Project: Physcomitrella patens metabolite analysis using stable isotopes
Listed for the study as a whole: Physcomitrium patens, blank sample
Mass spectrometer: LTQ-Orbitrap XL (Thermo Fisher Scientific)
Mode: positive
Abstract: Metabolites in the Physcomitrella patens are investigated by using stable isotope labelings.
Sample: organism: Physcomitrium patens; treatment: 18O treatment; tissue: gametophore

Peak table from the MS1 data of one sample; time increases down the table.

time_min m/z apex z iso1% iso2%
50.12 755.435 4.8e4 1 40 10
50.12 764.495 3.1e4 1 38 12
50.12 733.453 2.9e4 1 46 -
50.12 771.409 2.2e4 1 34 -
50.17 617.515 9.4e4 - - -
50.17 777.233 2.2e4 1 69 32
50.17 712.463 1.9e4 1 38 -
50.21 700.464 3.7e4 1 40 18
50.21 779.568 3.6e4 1 53 13
50.21 810.610 1.8e4 1 49 -
50.30 463.131 6.1e4 1 21 17
50.30 618.518 3.6e4 - - -
50.30 480.158 2.4e4 1 27 -
50.35 1121.643 2.1e4 1 70 -
50.35 817.523 2.0e4 - - -
50.35 1012.306 1.8e4 1 94 65
50.44 529.389 8.6e4 1 35 -
50.44 740.495 1.8e4 1 40 -
50.49 691.443 1.1e5 1 41 12
50.49 551.374 1.7e4 1 36 -
50.59 983.641 2.2e4 1 32 11
50.59 963.605 1.6e4 - - -
50.64 569.385 7.1e4 1 40 7
50.64 753.419 4.9e4 1 56 14
50.64 998.290 4.3e4 1 85 -
50.64 762.480 3.7e4 1 48 15
50.64 769.393 2.6e4 1 43 -
50.64 335.259 1.8e4 1 23 -
50.64 746.564 1.7e4 1 40 -
50.68 752.495 1.8e4 1 43 21
50.73 713.427 2.1e4 1 50 16
50.78 935.572 3.2e4 1 51 21
50.78 913.590 2.0e4 1 60 -
50.92 866.549 2.1e4 1 46 -
50.97 700.464 2.4e4 1 39 16
51.06 344.316 2.7e4 1 19 -
51.11 729.419 4.0e4 1 47 -
51.11 545.384 3.9e4 1 32 -
51.11 738.479 3.7e4 1 43 -
51.11 958.648 3.0e4 1 55 -
51.11 527.374 2.1e4 1 37 -
51.16 1000.288 2.9e4 - - -
51.16 728.523 2.5e4 1 37 -
51.16 742.548 1.9e4 1 44 17
51.25 688.492 2.1e4 1 46 -
51.30 702.537 3.1e4 - - -
51.39 391.285 7.9e4 1 25 -
51.39 336.326 4.9e4 1 21 -
51.44 750.479 6.9e4 1 38 -
51.44 591.499 4.8e4 1 44 10
51.44 752.495 3.4e4 1 58 -
51.48 1072.310 1.2e5 1 93 -
51.48 658.511 5.3e4 1 36 13
51.48 702.507 5.0e4 1 44 10
51.48 924.271 5.0e4 1 68 54
51.48 554.177 4.3e4 1 29 21
51.48 736.544 3.7e4 - - -
51.48 775.534 3.0e4 1 39 -
51.48 1076.306 2.7e4 - - -
51.48 1342.929 2.4e4 - - -
51.48 571.461 2.3e4 - - -
51.48 796.521 1.8e4 1 36 -
51.53 902.818 9.8e4 1 62 -
51.53 748.526 2.5e4 - - -
51.53 753.552 1.6e4 - - -
51.57 666.605 2.6e4 - - -
51.57 643.589 2.5e4 1 34 -
51.67 280.264 2.4e4 - - -
51.71 763.518 1.3e5 1 49 -
51.71 840.563 5.9e4 1 49 10
51.71 614.485 5.6e4 - - -
51.71 764.537 4.6e4 - - -
51.71 1356.944 4.5e4 1 90 44
51.71 685.436 3.7e4 1 50 -
51.71 751.526 3.2e4 - - -
51.71 619.440 3.1e4 1 28 -
51.71 540.448 2.6e4 1 32 -
51.71 1343.932 2.5e4 - - -
51.71 774.534 2.3e4 - - -
51.71 531.387 2.2e4 - - -
51.71 487.361 2.0e4 - - -
51.71 701.408 2.0e4 - - -
51.71 635.414 2.0e4 - - -
51.71 721.508 2.0e4 1 38 -
51.71 1370.960 1.8e4 1 101 45
51.71 628.500 1.8e4 1 34 -
51.71 737.547 1.8e4 - - -
51.71 496.423 1.7e4 - - -
51.81 610.185 4.6e4 1 40 27
51.81 904.825 1.9e4 - - -
51.85 750.523 6.6e4 - - -
51.85 747.523 4.5e4 - - -
51.85 375.269 1.9e4 - - -
51.90 780.526 2.8e4 1 45 -
51.99 1074.308 9.8e4 1 57 -
51.99 570.458 5.9e4 - - -
51.99 642.531 5.8e4 - - -
51.99 438.381 3.9e4 1 21 -
51.99 575.414 3.4e4 1 29 -
51.99 961.587 3.2e4 1 54 22
51.99 718.424 3.1e4 1 43 -
51.99 443.335 2.8e4 - - -
51.99 584.474 2.4e4 - - -
51.99 777.552 2.2e4 1 61 -
51.99 750.480 2.2e4 1 48 -
51.99 852.251 2.1e4 - - -
51.99 415.043 1.9e4 - - -
51.99 591.388 1.7e4 - - -
51.99 1294.368 1.6e4 1 118 -
52.04 615.499 7.8e4 1 38 -
52.04 336.326 5.8e4 1 20 -
52.04 765.541 2.4e4 - - -
52.04 940.482 1.8e4 1 78 46
52.14 526.432 5.3e4 - - -
52.14 644.536 2.7e4 1 34 99
52.14 643.535 2.1e4 - - -
52.14 984.663 2.0e4 1 65 -
52.18 770.617 3.0e4 1 47 -
52.23 790.548 3.8e4 1 44 14
52.28 482.406 4.0e4 - - -
52.28 776.498 1.8e4 - - -
52.40 1271.751 1.4e5 - - -
52.40 361.276 4.9e4 - - -
52.40 716.234 4.1e4 1 53 28
52.40 1273.757 3.9e4 - - -
52.40 851.254 3.1e4 - - -
52.40 435.398 2.4e4 1 24 -
52.40 809.561 2.0e4 1 50 19
52.40 667.181 1.7e4 1 35 24
52.44 665.518 1.2e5 1 44 10
52.44 827.572 6.2e4 1 54 21
52.48 911.642 1.7e4 1 53 29
52.51 1213.585 1.4e5 1 71 -
52.51 1272.754 9.5e4 - - -
52.51 655.280 4.4e4 1 38 57
52.51 914.641 2.5e4 1 58 20
52.51 928.657 1.8e4 1 66 -
52.51 452.396 1.6e4 - - -
52.59 607.278 2.7e4 - - -
52.67 849.553 5.9e4 1 47 -
52.67 865.527 5.4e4 1 50 16
52.67 629.277 5.3e4 1 36 54
52.67 858.613 4.9e4 1 56 21
52.67 850.253 4.3e4 - - -
52.67 607.269 3.8e4 1 42 -
52.67 394.354 2.5e4 - - -
52.67 645.251 2.3e4 1 34 56
52.67 864.270 2.2e4 1 72 53
52.67 408.369 2.0e4 1 22 -
52.67 606.287 1.9e4 - - -
52.79 770.579 6.3e4 1 43 -
52.79 794.579 1.7e4 1 47 -
52.79 664.466 1.6e4 - - -
52.83 562.318 3.3e4 1 37 -
52.88 1011.604 3.6e4 1 65 21
52.88 1020.664 1.7e4 1 68 25
53.11 352.322 4.7e4 1 18 -
53.11 702.480 3.6e4 1 41 -
53.11 823.614 3.1e4 1 19 -
53.11 383.364 1.9e4 1 20 -
53.11 707.435 1.9e4 1 29 -
53.20 796.595 4.3e4 1 51 13
53.20 721.509 1.7e4 1 49 -
53.25 554.177 8.8e4 1 29 22
53.25 822.611 5.8e4 - - -
53.25 371.102 3.7e4 1 24 -
53.25 672.527 2.5e4 1 31 -
53.25 1310.382 2.5e4 - - -
53.25 1105.670 2.0e4 1 69 25
53.25 1162.343 1.8e4 - - -
53.25 677.483 1.7e4 - - -
53.45 816.564 4.9e4 1 53 14
53.45 982.648 3.8e4 1 65 20
53.45 628.501 2.5e4 - - -
53.49 902.819 8.9e4 1 60 19
53.49 777.550 8.8e4 1 53 10
53.49 700.464 8.4e4 1 40 11
53.49 532.356 5.9e4 1 36 6
53.49 786.611 5.4e4 1 48 7
53.49 504.325 4.7e4 1 29 7
53.49 1090.322 4.1e4 1 49 -
53.49 774.601 3.8e4 1 22 -
53.49 705.419 3.7e4 1 39 -
53.49 584.474 3.5e4 1 37 -
53.49 714.480 3.4e4 1 33 -
53.49 588.382 3.2e4 1 30 -
53.49 793.524 2.7e4 1 38 -
53.49 683.438 2.6e4 1 45 -
53.49 574.367 2.0e4 1 33 -
53.49 587.362 1.9e4 1 33 -
53.49 956.632 1.9e4 1 36 15
53.49 916.835 1.8e4 1 55 -
53.49 1296.372 1.8e4 - - -
53.49 593.515 1.6e4 - - -
53.79 798.611 3.1e4 1 49 12
53.89 617.421 1.6e4 1 50 87
54.04 587.472 5.9e4 - - -
54.04 599.414 4.3e4 1 40 86
54.09 787.481 4.4e4 1 47 10
54.09 603.423 2.2e4 1 45 50
54.09 452.400 2.0e4 1 23 -
54.09 850.610 1.7e4 1 52 16
54.14 836.594 2.6e4 1 50 16
54.19 771.507 1.2e5 1 44 15
54.19 780.568 1.0e5 1 44 11
54.19 610.306 8.4e4 1 19 -
54.19 794.584 2.2e4 1 52 -
54.19 588.475 2.2e4 1 21 -
54.48 987.616 5.9e4 1 55 22
54.48 996.676 4.3e4 1 56 22
54.48 540.452 2.9e4 1 32 -
54.48 1052.703 2.6e4 1 55 22
54.48 1066.720 1.7e4 1 61 24
54.53 641.523 2.8e4 1 55 15
54.53 1003.590 2.5e4 1 56 21
54.53 337.279 1.6e4 1 22 -
54.63 496.426 2.4e4 1 22 -
54.69 931.554 3.7e4 1 50 18
54.69 585.461 3.6e4 1 38 -
54.69 947.528 2.1e4 1 55 16
54.69 941.620 2.0e4 1 31 9
54.69 593.523 1.9e4 1 39 -
54.69 996.641 1.8e4 1 59 24
54.74 1004.703 2.5e4 1 60 24
54.74 1018.719 1.8e4 1 55 23
54.84 948.676 4.3e4 1 53 21
54.84 955.590 2.4e4 1 52 -
54.89 939.616 7.0e4 1 60 -
55.04 792.575 5.7e4 1 46 11
55.30 825.561 9.9e4 1 47 15
55.30 834.622 8.4e4 1 49 15
55.30 841.535 3.4e4 1 57 15
55.30 641.524 3.0e4 1 48 -
55.30 890.649 2.5e4 1 55 15
55.35 282.284 1.3e5 1 18 -
55.60 792.573 4.5e4 1 39 14
55.65 856.605 3.3e4 1 46 13
55.70 847.545 4.4e4 1 50 14
55.96 518.412 2.0e4 1 29 69
56.06 1088.333 1.0e5 1 60 -
56.06 902.829 7.1e4 1 61 18
56.06 593.283 5.6e4 1 37 49
56.06 932.641 2.8e4 1 63 -
56.06 1008.674 2.5e4 1 68 28
56.06 1160.358 2.0e4 1 99 -
56.11 638.542 2.2e4 - - -
56.11 952.610 1.9e4 1 55 21
56.21 1311.397 1.7e4 - - -
56.26 1086.334 1.3e5 1 101 -
56.26 628.201 8.7e4 1 41 30
56.26 941.627 7.2e4 1 54 16
56.26 642.217 5.6e4 1 34 28
56.26 950.688 3.1e4 1 51 16
56.26 1012.318 2.2e4 1 91 66
56.26 938.298 2.1e4 1 61 47
56.26 957.601 2.0e4 1 46 13
56.26 1308.398 2.0e4 1 114 -
56.26 954.505 1.7e4 1 71 -
56.26 371.105 1.6e4 - - -
56.46 792.571 4.8e4 1 50 8
56.46 866.645 2.8e4 1 53 15
56.46 880.661 2.1e4 1 60 16
56.51 797.528 1.8e4 1 47 16
56.61 801.559 1.4e5 1 49 12
56.61 810.619 1.0e5 1 48 -
56.71 836.637 3.9e4 1 51 10
56.76 822.621 1.0e5 1 51 -
56.76 963.617 4.9e4 1 50 -
56.76 978.630 4.8e4 1 50 -
56.81 537.174 1.1e5 - - -
56.81 557.104 6.8e4 - - -
56.81 958.661 6.4e4 1 51 19
56.81 538.171 6.2e4 - - -
56.81 716.240 1.9e4 1 50 -
56.81 503.115 1.6e4 - - -
56.86 181.991 1.4e5 - - -
56.86 171.994 1.4e5 - - -
56.86 102.537 8.8e4 - - -
56.86 779.578 7.6e4 1 42 -
56.86 140.998 7.2e4 - - -
56.86 151.038 6.9e4 - - -
56.86 143.961 5.7e4 - - -
56.86 618.527 4.5e4 - - -
56.86 709.422 4.4e4 - - -
56.86 226.015 3.8e4 - - -
56.86 188.981 3.8e4 - - -
56.86 488.288 3.6e4 - - -
56.86 207.020 3.4e4 - - -
56.86 637.492 3.4e4 - - -
56.86 550.189 3.2e4 - - -
56.86 805.594 2.4e4 - - -
56.86 188.632 2.1e4 - - -
56.86 885.381 1.9e4 - - -
56.86 188.639 1.9e4 - - -
56.89 110.022 1.4e5 - - -
56.89 102.093 1.2e5 - - -
56.89 643.539 2.6e4 - - -
